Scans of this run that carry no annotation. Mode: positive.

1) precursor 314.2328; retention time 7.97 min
85.026,14;85.031,4;99.042,100;99.048,17;100.045,7;117.052,8;153.127,4;157.049,2;171.138,2;255.158,35;256.162,8;314.234,62

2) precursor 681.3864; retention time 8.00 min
184.095,2;194.117,2;371.195,10;372.202,42;373.209,97;374.210,17;497.286,2;498.294,100;499.294,7;555.291,5;556.299,48;557.305,3;681.389,24

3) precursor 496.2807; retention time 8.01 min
170.088,7;371.195,17;372.203,100;373.211,4;496.279,21

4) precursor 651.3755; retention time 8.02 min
315.169,2;371.196,13;372.202,4;401.204,2;408.227,2;494.263,100;495.270,49;496.279,7;526.236,2;619.347,5

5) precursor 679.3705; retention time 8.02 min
371.195,40;372.203,100;497.287,10;554.284,10;679.378,12

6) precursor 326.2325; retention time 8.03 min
99.044,100;100.047,9;267.158,24;268.162,5;326.234,51

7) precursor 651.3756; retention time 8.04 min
311.175,10;371.194,27;372.202,14;402.160,5;422.241,12;494.263,100;495.270,45;496.278,5;526.238,6;619.342,5

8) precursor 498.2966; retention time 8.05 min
206.482,17;373.211,100;498.295,69

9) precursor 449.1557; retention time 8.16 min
84.081,9;152.057,5;166.100,5;212.198,7;230.858,5;383.096,8;385.117,5;403.123,28;421.132,100;426.138,29;431.252,51;431.997,14;443.365,7;444.148,16

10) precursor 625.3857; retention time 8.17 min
373.210,8;374.214,19;375.217,18;498.294,8;499.298,46;500.300,100;625.385,29

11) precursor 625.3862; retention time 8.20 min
373.211,9;374.214,21;375.217,19;498.295,9;499.298,43;500.301,100;625.384,29

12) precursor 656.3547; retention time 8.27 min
126.092,7;288.158,7;290.138,20;304.155,15;332.149,23;413.242,9;425.206,24;429.236,16;457.232,100;499.244,7;531.270,6;538.324,6;582.316,36;656.353,59

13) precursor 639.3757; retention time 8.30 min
166.086,8;182.117,3;208.096,22;291.169,100;301.154,7;305.186,5;307.203,3;309.181,2;319.165,2;333.180,19;351.190,4;368.232,3

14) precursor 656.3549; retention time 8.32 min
126.091,4;222.111,6;288.158,4;290.138,21;304.153,16;332.148,19;413.242,13;425.206,23;429.237,18;457.232,100;499.242,9;531.267,6;538.324,6;582.315,40

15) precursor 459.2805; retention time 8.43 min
89.059,3;91.054,5;99.044,4;100.047,3;124.113,4;186.866,3;210.012,3;219.174,4;229.237,2;293.317,2;346.016,3;414.089,2;455.999,3;459.286,100

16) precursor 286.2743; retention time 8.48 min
285.071,2;286.065,13;286.096,2;286.131,5;286.273,100

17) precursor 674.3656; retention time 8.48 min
117.054,9;148.075,37;194.117,100;196.132,12;208.096,10;222.112,17;240.122,7;260.127,17;292.153,26;321.217,7;457.231,6;475.241,31;549.279,13;674.359,18

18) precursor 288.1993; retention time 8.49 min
263.999,19;265.006,19;279.023,43;288.197,100

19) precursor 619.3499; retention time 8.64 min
313.154,17;315.167,2;371.195,11;462.231,3;493.251,4;494.262,100;495.265,12;546.291,3

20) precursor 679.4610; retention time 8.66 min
679.458,100;679.558,3;679.601,3

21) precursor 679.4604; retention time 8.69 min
679.458,100;679.601,3

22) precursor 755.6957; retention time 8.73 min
168.102,8;169.104,2;214.252,100;215.256,49;216.259,10;430.210,16;431.214,24;555.294,5;556.297,17;598.300,2;630.327,3

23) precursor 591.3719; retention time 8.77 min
591.370,100

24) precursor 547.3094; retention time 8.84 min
547.305,100

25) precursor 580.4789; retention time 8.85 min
160.132,1;286.268,1;330.296,1;344.315,18;345.317,2;388.341,11;402.357,17;403.356,2;422.310,3;446.384,18;447.388,2;460.398,3;504.425,4;580.477,100

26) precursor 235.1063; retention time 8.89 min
71.085,2;99.080,2;111.053,17;137.059,1;151.039,45;151.075,1;152.042,2;161.132,2;175.148,2;179.106,3;203.143,1;207.138,4;217.122,1;235.106,100

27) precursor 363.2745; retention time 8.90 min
69.070,46;89.059,93;95.085,49;97.101,61;117.054,70;151.096,58;163.147,72;225.184,100;231.137,68;232.140,87;237.075,46;279.158,51;313.215,45;346.228,45

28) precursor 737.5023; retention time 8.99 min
737.500,100

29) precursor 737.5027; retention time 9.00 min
737.499,100

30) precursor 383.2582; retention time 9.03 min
95.085,22;121.064,14;147.080,100;149.132,15;159.080,25;161.095,15;173.095,68;187.111,13;191.142,21;223.169,24;227.142,13;333.219,18;351.231,23;383.259,90

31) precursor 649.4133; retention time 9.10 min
460.398,1;649.411,100

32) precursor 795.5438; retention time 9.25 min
795.540,100;795.723,3

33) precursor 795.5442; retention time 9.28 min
795.540,100

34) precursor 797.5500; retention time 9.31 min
795.541,87;797.542,100

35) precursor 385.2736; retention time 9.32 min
81.069,3;95.085,4;121.100,3;159.116,3;177.126,4;215.141,4;243.172,3;311.200,3;327.229,3;335.236,13;353.246,23;367.223,5;367.261,11;385.275,100

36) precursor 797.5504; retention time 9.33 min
795.540,81;797.539,100

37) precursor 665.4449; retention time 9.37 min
664.392,31;665.442,100

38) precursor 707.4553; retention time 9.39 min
707.452,100;707.559,3;707.606,3

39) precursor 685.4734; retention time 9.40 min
73.064,45;78.050,34;88.075,28;129.911,30;145.086,100;186.131,29;214.060,33;345.172,90;386.958,28;398.353,29;414.502,34;474.315,33;583.276,31;619.036,42

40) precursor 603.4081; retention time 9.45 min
561.358,1;603.406,100

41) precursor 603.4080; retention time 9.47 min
561.357,1;603.405,100

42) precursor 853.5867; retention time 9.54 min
853.582,100;853.787,3

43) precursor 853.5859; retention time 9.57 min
853.582,100;853.721,3;853.787,3

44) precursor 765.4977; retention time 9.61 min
765.493,100

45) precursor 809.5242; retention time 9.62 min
808.510,2;809.520,100

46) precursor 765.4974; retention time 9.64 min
765.494,100;765.613,3;765.668,3

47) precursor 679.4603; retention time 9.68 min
678.409,89;679.406,100

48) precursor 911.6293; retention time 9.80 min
911.624,100;911.780,3;911.850,3

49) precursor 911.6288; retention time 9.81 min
911.624,100;911.779,3;911.850,4

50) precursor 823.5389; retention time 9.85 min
823.535,100;823.667,3;823.729,3

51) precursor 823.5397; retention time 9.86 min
823.535,100;823.667,4;823.729,3

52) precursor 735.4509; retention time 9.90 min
735.447,100

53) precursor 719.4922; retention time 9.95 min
719.489,100

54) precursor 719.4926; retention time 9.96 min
677.437,1;719.489,100

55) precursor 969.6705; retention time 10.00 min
969.665,100;969.830,5;969.912,4

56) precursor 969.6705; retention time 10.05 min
969.665,100;969.834,4;969.913,4

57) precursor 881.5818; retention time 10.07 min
881.577,100;881.722,4;881.791,4

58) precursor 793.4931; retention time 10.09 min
793.489,100

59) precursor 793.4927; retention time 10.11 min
793.489,100

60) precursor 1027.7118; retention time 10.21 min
1027.706,100;1027.891,3;1027.973,3

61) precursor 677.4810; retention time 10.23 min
677.478,100;677.579,3;677.621,3

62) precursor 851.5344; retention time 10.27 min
851.531,100;851.670,3;851.733,3

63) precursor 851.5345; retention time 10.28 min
851.530,100;851.669,3;851.733,3

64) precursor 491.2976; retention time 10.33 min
237.954,4;280.000,5;281.003,1;322.047,5;323.050,2;364.094,4;365.097,2;365.155,1;406.141,2;407.143,2;448.188,1;449.191,2;491.296,100

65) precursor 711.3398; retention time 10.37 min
638.306,1;639.310,1;711.335,100

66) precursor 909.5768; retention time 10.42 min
909.573,100;909.725,4;909.797,3

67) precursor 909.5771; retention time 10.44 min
909.572,100;909.724,5;909.797,4

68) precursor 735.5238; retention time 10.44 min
735.521,100

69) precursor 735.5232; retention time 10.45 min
735.520,100

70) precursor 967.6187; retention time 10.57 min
967.613,100;967.785,4;967.858,4

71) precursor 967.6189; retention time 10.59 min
967.613,100;967.786,4;967.858,4

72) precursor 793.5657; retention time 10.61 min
793.562,100

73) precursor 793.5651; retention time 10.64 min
793.562,100;793.745,3

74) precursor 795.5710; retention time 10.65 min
793.562,100;793.684,4;795.568,95

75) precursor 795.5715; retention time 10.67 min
793.562,83;795.568,100

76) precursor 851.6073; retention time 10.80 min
851.603,100;851.742,3;851.807,3

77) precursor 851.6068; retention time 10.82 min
851.603,100;851.741,4;851.807,4

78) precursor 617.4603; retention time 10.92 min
617.458,100

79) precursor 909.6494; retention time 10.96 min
909.645,100;909.796,5;909.870,4

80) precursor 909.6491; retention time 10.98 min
909.644,100;909.796,3;909.869,4

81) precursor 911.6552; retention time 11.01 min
909.643,20;911.651,100

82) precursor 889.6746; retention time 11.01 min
87.044,74;89.059,60;103.038,47;116.097,44;117.054,83;133.086,65;145.086,100;311.294,50;494.806,39;688.115,39;722.585,36;755.237,49;788.533,41;853.535,38

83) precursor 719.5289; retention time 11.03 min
719.525,100

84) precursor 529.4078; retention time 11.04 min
529.406,100

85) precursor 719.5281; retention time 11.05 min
719.526,100

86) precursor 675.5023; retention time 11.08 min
675.499,100

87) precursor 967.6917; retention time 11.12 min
967.686,100;967.855,4;967.932,4

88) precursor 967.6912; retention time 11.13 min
967.687,100;967.851,6;967.933,4

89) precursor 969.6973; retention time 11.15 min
967.686,100;967.853,4;967.932,4;969.692,77

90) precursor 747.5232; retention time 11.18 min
463.244,1;747.520,100

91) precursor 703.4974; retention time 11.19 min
703.494,100

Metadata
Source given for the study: environmental samples
Instrument: LTQ Orbitrap Elite
Material: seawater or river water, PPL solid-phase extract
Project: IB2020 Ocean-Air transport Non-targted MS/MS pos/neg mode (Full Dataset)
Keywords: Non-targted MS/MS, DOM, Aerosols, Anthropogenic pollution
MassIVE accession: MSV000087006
